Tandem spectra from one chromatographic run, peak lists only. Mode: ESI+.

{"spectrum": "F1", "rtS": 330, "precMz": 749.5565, "Mz": [184.073,185.075,566.487,690.479,749.555], "h": [0.019,0.007,0.140,0.229,1.000]}

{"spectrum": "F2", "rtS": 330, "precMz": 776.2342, "Mz": [281.051,341.018,355.070,371.101,429.089,445.120,593.455,717.449,741.190,776.231], "h": [0.143,0.117,0.322,0.319,0.157,0.185,0.328,0.386,0.139,1.000]}

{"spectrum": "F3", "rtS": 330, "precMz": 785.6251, "Mz": [184.073,310.308,361.269,599.503,600.498,644.511,725.532,727.575,767.563,768.552], "h": [0.379,0.118,0.066,0.054,0.039,0.041,0.039,1.000,0.138,0.136]}

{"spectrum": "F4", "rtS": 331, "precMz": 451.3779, "Mz": [59.063,151.077,165.090,177.091,307.227,352.358,373.310,391.325,409.332,451.372], "h": [0.122,0.053,0.091,0.052,0.078,0.574,0.078,0.062,0.211,1.000]}

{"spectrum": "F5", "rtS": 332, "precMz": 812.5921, "Mz": [184.073,626.523,627.527,752.514,754.537], "h": [0.140,0.036,0.109,0.057,1.000]}

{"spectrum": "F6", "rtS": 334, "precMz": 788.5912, "Mz": [184.073,730.538], "h": [0.166,1.000]}

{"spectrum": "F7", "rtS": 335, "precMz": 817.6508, "Mz": [184.073,730.536,759.562], "h": [0.122,1.000,0.027]}

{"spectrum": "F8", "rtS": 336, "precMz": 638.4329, "Mz": [88.113,223.051,279.113,335.179,453.126,509.186,565.251,621.307,638.432], "h": [0.203,0.018,0.027,0.034,0.044,0.187,0.136,0.909,1.000]}

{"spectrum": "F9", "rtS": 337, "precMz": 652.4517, "Mz": [100.115,101.109,102.129,133.068,485.343,594.515,635.348,635.378,652.450], "h": [0.033,0.026,0.284,0.015,0.010,0.032,0.200,0.186,1.000]}

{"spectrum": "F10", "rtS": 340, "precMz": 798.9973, "Mz": [184.074,391.278,595.464,613.513,614.497,720.480,726.564,756.547,778.522,778.559], "h": [1.000,0.713,0.151,0.600,0.240,0.202,0.261,0.696,0.420,0.135]}

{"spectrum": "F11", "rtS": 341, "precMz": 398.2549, "Mz": [88.116,100.114,102.124,123.080,125.003,162.946,293.182,294.189,319.195,320.197], "h": [0.095,0.127,0.034,0.037,0.170,0.065,0.145,0.116,1.000,0.743]}

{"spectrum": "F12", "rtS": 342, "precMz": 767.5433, "Mz": [184.074,584.501,595.474,626.523,668.466,708.476,714.523,719.459,756.556,767.553], "h": [0.066,0.026,0.034,0.077,0.025,0.024,0.023,0.036,0.241,1.000]}

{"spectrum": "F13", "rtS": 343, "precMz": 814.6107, "Mz": [184.073,631.474,755.460,756.553,814.599], "h": [0.128,0.025,0.026,1.000,0.283]}

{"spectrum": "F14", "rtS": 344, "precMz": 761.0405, "Mz": [184.073,478.329,502.503,520.508,524.316,597.490,632.917,682.447,703.572,761.035], "h": [0.135,0.041,0.018,0.015,0.050,0.030,0.030,0.023,0.406,1.000]}

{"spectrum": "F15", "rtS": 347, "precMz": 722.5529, "Mz": [184.072,280.266,462.796,502.497,520.506,656.428,682.446,693.009,693.512,722.548], "h": [0.023,0.013,0.022,0.071,0.072,0.009,0.019,0.066,0.008,1.000]}

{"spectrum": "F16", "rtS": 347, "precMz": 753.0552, "Mz": [184.073,542.492,619.463,666.485,703.575,704.572,725.556,726.557,743.461,753.052], "h": [0.421,0.171,0.153,0.267,0.678,0.079,1.000,0.112,0.140,0.261]}

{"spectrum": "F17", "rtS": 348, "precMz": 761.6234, "Mz": [184.073,703.575,761.623], "h": [0.247,1.000,0.234]}

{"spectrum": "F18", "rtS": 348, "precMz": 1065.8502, "Mz": [184.072,542.488,666.481,703.574,704.576,725.557,726.567,1065.846], "h": [0.126,0.022,0.104,1.000,0.073,0.604,0.053,0.282]}

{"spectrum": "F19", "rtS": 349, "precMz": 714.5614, "Mz": [184.073,542.488,573.487,599.509,666.482,703.575,704.573], "h": [0.363,0.145,1.000,0.026,0.251,0.698,0.066]}

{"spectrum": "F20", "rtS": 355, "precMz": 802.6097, "Mz": [184.074,219.175,220.178,597.481,619.469,743.463,744.550,785.530], "h": [0.260,0.573,0.281,0.037,0.340,0.333,1.000,0.138]}

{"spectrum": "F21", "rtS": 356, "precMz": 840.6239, "Mz": [184.073,782.569], "h": [0.126,1.000]}

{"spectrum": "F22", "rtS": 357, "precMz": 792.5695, "Mz": [146.981,184.073,370.354,405.395,587.503,603.538,609.484,733.478,734.563,790.016], "h": [0.084,0.147,0.062,0.037,0.167,0.054,0.782,1.000,0.349,0.041]}

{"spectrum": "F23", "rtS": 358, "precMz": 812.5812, "Mz": [341.305,627.534], "h": [0.105,1.000]}

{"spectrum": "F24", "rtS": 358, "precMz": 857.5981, "Mz": [184.073,185.076,674.524,712.492,756.553,770.475,770.572,797.494,798.492,798.513], "h": [0.724,0.075,0.091,0.129,0.080,0.264,1.000,0.071,0.047,0.056]}

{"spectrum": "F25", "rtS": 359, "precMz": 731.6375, "Mz": [125.001,184.074,185.077,186.078,713.588], "h": [0.024,1.000,0.323,0.145,0.048]}

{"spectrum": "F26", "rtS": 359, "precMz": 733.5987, "Mz": [125.000,184.073,185.076,731.216], "h": [0.043,1.000,0.359,0.056]}

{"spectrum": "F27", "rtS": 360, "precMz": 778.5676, "Mz": [184.073,185.077,595.476,637.494,719.466,727.563,728.580,732.553,733.559,778.563], "h": [0.253,0.016,0.039,0.013,0.040,0.023,0.013,0.300,0.240,1.000]}

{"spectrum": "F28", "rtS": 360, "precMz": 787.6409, "Mz": [184.073,185.077,478.328,602.523,727.570,728.448,728.475,729.590,729.673,770.583], "h": [0.703,0.094,0.042,0.052,0.186,0.070,0.156,1.000,0.036,0.037]}

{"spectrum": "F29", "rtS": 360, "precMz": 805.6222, "Mz": [184.073,600.511,621.490,622.491,645.478,732.561,745.468,746.482,782.574,805.616], "h": [0.356,0.016,0.026,0.092,0.016,0.014,0.020,0.108,0.101,1.000]}

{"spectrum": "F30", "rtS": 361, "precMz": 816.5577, "Mz": [184.074,185.078,806.570,807.572,808.577,809.579], "h": [0.335,0.038,0.476,1.000,0.910,0.429]}

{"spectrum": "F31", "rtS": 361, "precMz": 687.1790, "Mz": [267.000,355.070,356.077,371.091,371.106,372.102,528.513,546.527,669.533,687.189], "h": [0.191,0.542,0.506,0.187,0.215,0.418,0.213,0.300,0.197,1.000]}

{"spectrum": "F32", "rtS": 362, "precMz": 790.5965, "Mz": [184.073,369.352,603.537,604.536,605.540,649.520,732.555,756.555,757.566,758.562], "h": [0.638,0.063,0.043,0.057,0.213,0.560,1.000,0.047,0.039,0.043]}

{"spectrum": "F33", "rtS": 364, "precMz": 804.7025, "Mz": [184.073,185.075,599.507,621.485,717.590,745.477,780.542,782.570,783.571,784.573], "h": [0.472,0.077,0.113,0.935,0.372,1.000,0.072,0.130,0.200,0.185]}

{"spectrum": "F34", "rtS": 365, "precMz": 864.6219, "Mz": [184.073,540.535,806.568,864.623], "h": [0.102,0.022,1.000,0.242]}

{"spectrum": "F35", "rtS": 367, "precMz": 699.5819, "Mz": [119.085,120.089,184.073,548.404,682.474,699.580], "h": [0.151,0.046,0.030,0.035,1.000,0.179]}

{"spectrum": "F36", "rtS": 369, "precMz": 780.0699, "Mz": [184.073,185.076,575.505,597.486,721.479,758.569,759.572,760.575], "h": [0.514,0.067,0.022,0.091,0.122,0.691,1.000,0.550]}

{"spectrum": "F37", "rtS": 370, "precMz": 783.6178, "Mz": [86.098,125.000,184.073,185.075,496.341,497.342,781.072], "h": [0.038,0.095,1.000,0.413,0.025,0.033,0.127]}

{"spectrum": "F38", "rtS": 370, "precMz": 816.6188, "Mz": [184.073,758.569,783.571,816.613], "h": [0.155,1.000,0.027,0.283]}

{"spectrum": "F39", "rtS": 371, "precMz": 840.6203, "Mz": [184.072,655.563,782.566], "h": [0.101,0.026,1.000]}

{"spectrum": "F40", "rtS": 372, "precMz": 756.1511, "Mz": [124.999,184.073,185.075], "h": [0.028,1.000,0.094]}

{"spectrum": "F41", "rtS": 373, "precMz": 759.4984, "Mz": [86.098,125.000,184.072,184.856,184.961,185.075,496.339,497.343,576.507,757.150], "h": [0.043,0.096,1.000,0.021,0.049,0.375,0.030,0.039,0.022,0.152]}

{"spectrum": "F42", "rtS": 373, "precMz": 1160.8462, "Mz": [184.074,758.571,759.573,780.550,781.555,782.569,783.573,804.552,805.551,1160.840], "h": [0.150,0.750,0.373,1.000,0.546,0.416,0.185,0.461,0.288,0.881]}

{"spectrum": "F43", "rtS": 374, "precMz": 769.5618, "Mz": [184.073,185.074,575.498,580.536,597.484,600.509,721.473,758.567,759.572,761.582], "h": [0.517,0.053,0.028,0.024,0.115,0.042,0.153,1.000,0.100,0.024]}

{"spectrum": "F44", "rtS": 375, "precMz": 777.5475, "Mz": [184.071,478.328,502.321,575.508,592.541,636.511,649.413,718.498,758.562,777.547], "h": [0.081,0.071,0.075,0.060,0.058,0.020,0.029,0.033,0.038,1.000]}

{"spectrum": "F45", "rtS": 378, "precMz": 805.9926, "Mz": [146.980,184.073,185.077,601.518,623.500,747.492,747.568,784.585,785.588,786.591], "h": [0.027,0.733,0.039,0.069,0.269,0.377,0.028,0.569,1.000,0.421]}

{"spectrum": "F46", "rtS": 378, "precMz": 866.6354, "Mz": [184.073,606.553,808.585,866.633], "h": [0.117,0.043,1.000,0.240]}

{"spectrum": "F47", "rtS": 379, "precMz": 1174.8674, "Mz": [746.562,747.573,758.571,780.556,781.557,784.588,785.587,806.569,807.566,1174.859], "h": [0.133,0.114,0.169,0.256,0.136,1.000,0.327,0.403,0.222,0.506]}

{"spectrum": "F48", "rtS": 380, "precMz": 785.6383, "Mz": [86.098,125.000,184.073,185.075,783.083], "h": [0.036,0.089,1.000,0.421,0.152]}

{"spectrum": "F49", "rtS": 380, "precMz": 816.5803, "Mz": [184.074,576.508,631.550,675.439,675.531,717.526,757.539,758.570,808.590,816.584], "h": [0.159,0.015,0.034,0.019,0.160,0.013,0.011,0.572,0.100,1.000]}

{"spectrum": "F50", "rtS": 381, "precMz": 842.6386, "Mz": [184.073,784.587,842.634], "h": [0.127,1.000,0.277]}

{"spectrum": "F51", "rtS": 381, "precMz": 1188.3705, "Mz": [184.074,748.493,784.583,785.583,786.599,806.569,807.570,808.584,809.579,1188.363], "h": [0.135,0.041,1.000,0.348,0.074,0.350,0.325,0.418,0.081,0.393]}

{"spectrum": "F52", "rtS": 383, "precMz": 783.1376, "Mz": [125.000,184.073,185.077,758.566,759.575,780.553,781.554], "h": [0.024,1.000,0.100,0.033,0.028,0.037,0.035]}

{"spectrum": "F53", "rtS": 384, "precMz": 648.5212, "Mz": [217.196,337.274,339.288,613.482,631.492,648.516], "h": [0.020,1.000,0.137,0.864,0.267,0.569]}

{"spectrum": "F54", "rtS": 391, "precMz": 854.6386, "Mz": [184.072,767.571,796.585,810.600,854.631], "h": [0.135,0.124,1.000,0.028,0.454]}

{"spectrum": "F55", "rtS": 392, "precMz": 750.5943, "Mz": [184.073,364.261,365.265,366.267,385.275,386.277,387.281,608.515,609.520,732.529], "h": [0.410,0.285,0.391,0.193,0.466,0.955,0.680,0.057,1.000,0.085]}

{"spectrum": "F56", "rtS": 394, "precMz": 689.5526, "Mz": [184.077,264.265,308.298,530.533,548.542,628.509,671.539,671.562,672.421,689.560], "h": [0.028,0.091,0.032,0.296,0.935,0.080,0.072,0.064,0.036,1.000]}

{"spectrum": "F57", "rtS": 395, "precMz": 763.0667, "Mz": [125.000,184.073,185.076,186.078], "h": [0.043,1.000,0.329,0.149]}

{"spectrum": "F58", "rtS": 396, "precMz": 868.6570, "Mz": [184.072,768.585,785.585,810.600], "h": [0.139,0.029,0.029,1.000]}

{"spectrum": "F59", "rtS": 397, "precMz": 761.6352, "Mz": [86.098,125.000,184.072,184.856,184.961,185.074,496.338,497.341,578.520,759.157], "h": [0.045,0.108,1.000,0.038,0.057,0.404,0.031,0.042,0.025,0.173]}

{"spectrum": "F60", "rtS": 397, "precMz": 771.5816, "Mz": [184.073,185.076,577.521,599.499,723.493,760.583,761.587,762.592], "h": [1.000,0.134,0.036,0.114,0.153,0.996,0.105,0.027]}

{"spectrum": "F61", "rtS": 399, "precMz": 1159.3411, "Mz": [184.073,760.581,761.587,762.593,763.583,779.565,783.555,834.597,835.590,1159.345], "h": [0.050,0.315,0.304,0.196,0.076,0.026,0.017,0.093,0.029,1.000]}

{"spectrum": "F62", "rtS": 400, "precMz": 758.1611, "Mz": [124.999,184.073,185.076], "h": [0.024,1.000,0.054]}

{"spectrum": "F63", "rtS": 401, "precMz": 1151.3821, "Mz": [184.073,724.494,755.588,758.544,760.583,782.554,782.583,808.575,1151.366,1151.385], "h": [0.141,0.112,0.258,0.086,1.000,0.733,0.330,0.178,0.153,0.471]}

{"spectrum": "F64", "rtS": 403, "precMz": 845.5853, "Mz": [184.073,786.600,787.604], "h": [0.138,0.095,1.000]}

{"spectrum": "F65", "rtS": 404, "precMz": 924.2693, "Mz": [281.048,341.016,355.069,371.100,429.090,445.120,837.611,889.217,889.250,924.268], "h": [0.048,0.077,0.210,0.197,0.139,0.106,0.041,0.071,0.061,1.000]}

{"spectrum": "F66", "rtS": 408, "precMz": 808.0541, "Mz": [146.982,184.073,185.076,603.536,625.520,749.507,786.597,787.601,788.606], "h": [0.025,0.492,0.049,0.037,0.223,0.320,0.725,1.000,0.430]}

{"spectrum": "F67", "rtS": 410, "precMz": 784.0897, "Mz": [184.073,185.075], "h": [1.000,0.067]}

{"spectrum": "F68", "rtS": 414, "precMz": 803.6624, "Mz": [184.073,185.077,413.264,437.315,744.584,745.591,774.608,785.654,796.582,803.654], "h": [0.217,0.014,0.024,0.009,0.024,0.275,0.008,0.015,0.016,1.000]}

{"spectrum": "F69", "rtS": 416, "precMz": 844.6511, "Mz": [184.073,745.558,786.599,844.639], "h": [0.117,0.023,1.000,0.397]}

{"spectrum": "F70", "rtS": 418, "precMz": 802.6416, "Mz": [184.073,185.077,186.076,219.176,361.276,661.553,744.591,774.602,775.601,786.596], "h": [1.000,0.161,0.049,0.076,0.047,0.049,0.964,0.153,0.131,0.049]}

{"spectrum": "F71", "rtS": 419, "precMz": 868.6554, "Mz": [184.072,683.600,769.546,810.598], "h": [0.115,0.027,0.027,1.000]}

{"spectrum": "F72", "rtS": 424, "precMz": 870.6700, "Mz": [184.073,812.617,870.660], "h": [0.105,1.000,0.390]}

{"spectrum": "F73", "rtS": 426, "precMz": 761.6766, "Mz": [125.000,184.073,185.076,186.077,743.631,759.206], "h": [0.023,1.000,0.336,0.130,0.062,0.026]}

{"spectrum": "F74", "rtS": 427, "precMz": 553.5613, "Mz": [252.269,253.272,264.269,265.273,282.280,283.284,505.517,517.518,535.527], "h": [0.061,0.058,0.544,0.583,0.087,0.096,0.055,0.184,1.000]}

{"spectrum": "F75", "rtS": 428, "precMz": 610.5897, "Mz": [59.063,311.257,312.264,337.268,338.275,339.279,534.518,575.491,593.508,610.588], "h": [0.151,0.022,0.027,0.020,0.043,0.028,0.038,0.127,0.024,1.000]}

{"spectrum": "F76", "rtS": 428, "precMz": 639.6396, "Mz": [88.113,252.270,264.268,534.521,540.529,552.505,552.538,622.321,622.413,639.639], "h": [0.357,0.012,0.104,0.361,0.022,0.009,0.110,0.028,0.009,1.000]}

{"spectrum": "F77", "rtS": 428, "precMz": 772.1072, "Mz": [184.073,185.076,598.551,630.553,631.555,722.547,759.638,762.600,763.605,772.111], "h": [1.000,0.085,0.056,0.236,0.184,0.104,0.244,0.318,0.082,0.112]}

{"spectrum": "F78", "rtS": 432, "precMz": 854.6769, "Mz": [184.073,753.562,796.619,854.672], "h": [0.100,0.024,1.000,0.256]}

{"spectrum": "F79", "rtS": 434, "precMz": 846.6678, "Mz": [184.073,788.616], "h": [0.189,1.000]}

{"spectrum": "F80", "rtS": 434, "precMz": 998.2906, "Mz": [281.052,355.073,371.104,429.088,445.117,503.104,788.641,921.581,963.257,998.288], "h": [0.128,0.171,0.194,0.095,0.102,0.109,0.069,0.064,0.087,1.000]}

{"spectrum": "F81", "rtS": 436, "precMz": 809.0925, "Mz": [184.074,580.537,624.567,625.571,748.554,749.561,750.568,751.522,783.621,784.575], "h": [0.434,0.178,0.290,0.834,0.434,1.000,0.210,0.143,0.171,0.186]}

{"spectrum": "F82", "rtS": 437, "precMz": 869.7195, "Mz": [184.072,782.570,784.580,811.664,813.617], "h": [0.181,0.047,0.023,1.000,0.056]}

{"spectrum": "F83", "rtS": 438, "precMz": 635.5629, "Mz": [261.221,262.225,335.259,336.262,337.274,338.278,339.290,340.292,600.506,618.517], "h": [0.027,0.022,0.094,0.108,0.216,0.246,0.120,0.144,1.000,0.570]}

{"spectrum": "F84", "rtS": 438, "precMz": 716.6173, "Mz": [83.089,100.113,293.289,327.289,339.289,353.307,378.278,575.491,575.536,716.617], "h": [0.011,0.214,0.010,0.010,0.128,0.016,0.063,0.010,0.056,1.000]}

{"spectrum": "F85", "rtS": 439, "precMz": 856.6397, "Mz": [184.073,219.173,220.178,791.551,797.502,797.539,797.634,798.628,800.546,856.642], "h": [0.108,0.011,0.007,0.006,0.012,0.008,0.008,0.250,0.006,1.000]}

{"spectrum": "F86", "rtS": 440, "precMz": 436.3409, "Mz": [71.087,113.134,149.023,167.035,261.153,279.150,279.163,391.283,406.300,436.347], "h": [0.031,0.031,0.587,0.080,0.044,0.032,0.099,0.622,0.039,1.000]}

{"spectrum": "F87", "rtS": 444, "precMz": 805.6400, "Mz": [184.073,185.075,622.611,664.573,746.476,746.601,747.607,774.654,795.633,796.632], "h": [1.000,0.047,0.088,0.075,0.052,0.171,0.244,0.045,0.081,0.059]}

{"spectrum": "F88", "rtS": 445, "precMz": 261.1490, "Mz": [98.976,99.978,140.001,141.007,141.040,158.996,159.034,160.036,184.089,201.065], "h": [1.000,0.339,0.365,0.259,0.229,0.212,0.519,0.312,0.213,0.389]}

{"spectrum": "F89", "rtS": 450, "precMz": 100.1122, "Mz": [53.041,55.058,83.088,100.114], "h": [0.025,1.000,0.842,0.987]}

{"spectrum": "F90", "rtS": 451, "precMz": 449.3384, "Mz": [59.063,162.947,262.252,350.345,410.304,410.800,419.309,419.809,419.825,449.338], "h": [0.502,0.048,0.044,0.051,0.120,0.029,0.601,0.031,0.022,1.000]}

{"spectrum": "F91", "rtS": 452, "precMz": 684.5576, "Mz": [199.147,293.225,311.235,339.287,385.266,555.335,649.516,667.463,667.529,684.551], "h": [0.044,0.033,0.109,0.591,0.065,0.033,0.365,0.203,0.242,1.000]}

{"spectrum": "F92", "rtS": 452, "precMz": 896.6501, "Mz": [184.069,691.614,713.577,822.635,836.665,837.575,838.628,879.620,893.796,896.643], "h": [0.008,0.015,0.022,0.014,0.023,0.140,0.106,0.006,0.007,1.000]}

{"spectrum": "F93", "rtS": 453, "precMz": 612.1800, "Mz": [313.274,314.279,315.280,337.275,338.277,339.284,357.064,576.505,577.510,612.183], "h": [0.250,0.422,0.202,0.284,0.383,0.213,0.166,0.516,1.000,0.538]}

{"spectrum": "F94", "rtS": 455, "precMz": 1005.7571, "Mz": [413.265,615.492,1005.769], "h": [0.253,1.000,0.397]}

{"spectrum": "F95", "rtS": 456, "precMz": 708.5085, "Mz": [439.206,495.267,551.329,567.551,607.392,663.454,667.228,708.510], "h": [0.029,0.149,0.218,0.018,0.294,0.650,0.042,1.000]}

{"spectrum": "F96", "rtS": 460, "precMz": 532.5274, "Mz": [89.059,115.021,133.087,143.017,151.096,161.030,329.214,515.359,515.411,532.528], "h": [0.078,0.050,0.045,0.213,0.439,0.059,0.305,0.042,0.954,1.000]}

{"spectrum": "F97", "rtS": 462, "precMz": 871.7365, "Mz": [184.073,811.657,813.682,871.733], "h": [0.142,0.042,1.000,0.219]}

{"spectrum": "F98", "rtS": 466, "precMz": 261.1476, "Mz": [98.976,99.977,102.126,135.063,140.006,141.038,158.995,160.034,201.023,219.112], "h": [1.000,0.193,0.104,0.120,0.214,0.153,0.353,0.163,0.110,0.229]}

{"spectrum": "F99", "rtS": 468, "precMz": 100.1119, "Mz": [53.043,55.058,83.087,100.115], "h": [0.045,1.000,0.759,0.823]}

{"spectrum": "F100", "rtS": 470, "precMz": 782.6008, "Mz": [184.072,337.274,391.320,446.339,599.502,641.585,723.485], "h": [0.953,0.326,0.066,0.207,0.072,1.000,0.104]}

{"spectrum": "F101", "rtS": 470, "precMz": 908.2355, "Mz": [281.054,341.020,355.070,371.104,429.094,445.122,764.591,850.662,876.703,908.236], "h": [0.051,0.044,0.126,0.137,0.058,0.094,0.034,0.384,0.032,1.000]}

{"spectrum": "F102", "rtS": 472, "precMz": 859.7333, "Mz": [184.073,801.682,859.730], "h": [0.174,1.000,0.225]}

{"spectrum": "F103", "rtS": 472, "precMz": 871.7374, "Mz": [184.072,766.650,811.664,813.681,871.732], "h": [0.156,0.028,0.029,1.000,0.274]}

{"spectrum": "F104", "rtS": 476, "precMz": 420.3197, "Mz": [162.943,184.072,222.021,313.009,325.040,329.155,403.149,403.234,411.311,420.320], "h": [0.112,0.064,0.043,0.084,0.120,0.050,0.044,0.095,0.351,1.000]}

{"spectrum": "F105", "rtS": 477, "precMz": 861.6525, "Mz": [184.072,640.605,678.606,802.590,802.692,803.692,823.659,823.687,831.641,861.659], "h": [0.046,0.026,0.068,0.157,0.046,0.176,0.036,0.031,0.063,1.000]}

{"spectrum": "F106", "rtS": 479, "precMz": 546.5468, "Mz": [89.059,133.085,151.096,280.300,333.300,347.324,463.258,488.294,529.373,546.548], "h": [0.075,0.031,0.401,0.057,0.072,0.071,0.023,0.012,0.031,1.000]}

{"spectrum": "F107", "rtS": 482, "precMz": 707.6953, "Mz": [88.113,262.256,264.268,584.579,602.587,608.597,620.595,630.529,690.585,707.702], "h": [0.243,0.042,0.014,0.014,0.267,0.020,0.114,0.010,0.024,1.000]}

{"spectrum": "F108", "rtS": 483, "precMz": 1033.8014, "Mz": [413.266,642.578,643.527,1033.801], "h": [0.348,0.056,1.000,0.505]}

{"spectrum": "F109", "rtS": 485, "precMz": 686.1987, "Mz": [221.085,223.077,341.028,342.018,343.014,357.074,429.083,430.085,431.083,686.200], "h": [0.044,0.051,0.080,0.084,0.119,0.038,0.086,0.098,0.122,1.000]}

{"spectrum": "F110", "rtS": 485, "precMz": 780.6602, "Mz": [184.073,252.270,264.268,597.479,600.606,602.623,618.616,721.478,745.635,780.668], "h": [0.010,0.012,0.122,0.030,0.064,0.021,0.031,0.033,0.023,1.000]}

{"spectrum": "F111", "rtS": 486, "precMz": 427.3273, "Mz": [86.099,88.112,139.112,162.946,185.116,222.022,264.271,406.338,418.328,427.326], "h": [0.035,0.036,0.040,0.143,0.064,0.051,0.051,0.036,0.144,1.000]}

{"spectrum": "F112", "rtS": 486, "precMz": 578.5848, "Mz": [69.072,88.116,266.282,284.277,284.297,312.324,560.575,561.493,561.508,578.586], "h": [0.006,0.008,0.230,0.006,0.029,0.104,0.246,0.009,0.013,1.000]}

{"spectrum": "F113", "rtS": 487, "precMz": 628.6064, "Mz": [252.264,262.253,264.268,282.276,327.285,340.300,593.541,598.590,610.591,628.599], "h": [0.021,0.147,0.146,0.023,0.018,0.021,0.068,0.021,0.089,1.000]}

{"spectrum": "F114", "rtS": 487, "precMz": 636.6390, "Mz": [59.062,264.270,337.275,339.287,600.615,601.515,601.567,618.616,619.516,636.634], "h": [0.078,0.306,0.222,0.156,0.103,0.428,0.089,0.771,0.085,1.000]}

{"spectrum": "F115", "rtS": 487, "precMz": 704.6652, "Mz": [59.063,184.073,185.078,369.345,370.359,462.262,605.600,628.600,646.614,704.664], "h": [0.084,0.137,0.019,0.040,0.062,0.008,0.038,0.036,0.010,1.000]}

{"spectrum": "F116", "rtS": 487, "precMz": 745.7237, "Mz": [184.075,262.254,264.271,598.600,610.593,628.603,646.607,646.636,685.508,745.716], "h": [0.064,0.077,0.115,0.027,0.110,1.000,0.271,0.034,0.029,0.301]}

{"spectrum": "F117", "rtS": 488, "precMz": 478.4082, "Mz": [88.075,88.113,418.823,427.323,427.832], "h": [0.046,1.000,0.031,0.041,0.211]}

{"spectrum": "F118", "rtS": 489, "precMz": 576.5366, "Mz": [89.063,95.087,169.098,187.148,213.158,277.213,486.303,559.380,559.493,576.532], "h": [0.010,0.018,0.009,0.020,0.011,0.012,0.032,0.067,0.125,1.000]}

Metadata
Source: Homo sapiens
Study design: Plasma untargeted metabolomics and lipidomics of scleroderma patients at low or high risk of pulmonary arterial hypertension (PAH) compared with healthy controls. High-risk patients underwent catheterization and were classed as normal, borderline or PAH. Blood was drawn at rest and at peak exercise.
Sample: material: plasma; treatment: peak exercise; method: reversed-phase LC-MS, positive mode, QTOF; clinical group: scleroderma, high risk, borderline pulmonary pressures
Data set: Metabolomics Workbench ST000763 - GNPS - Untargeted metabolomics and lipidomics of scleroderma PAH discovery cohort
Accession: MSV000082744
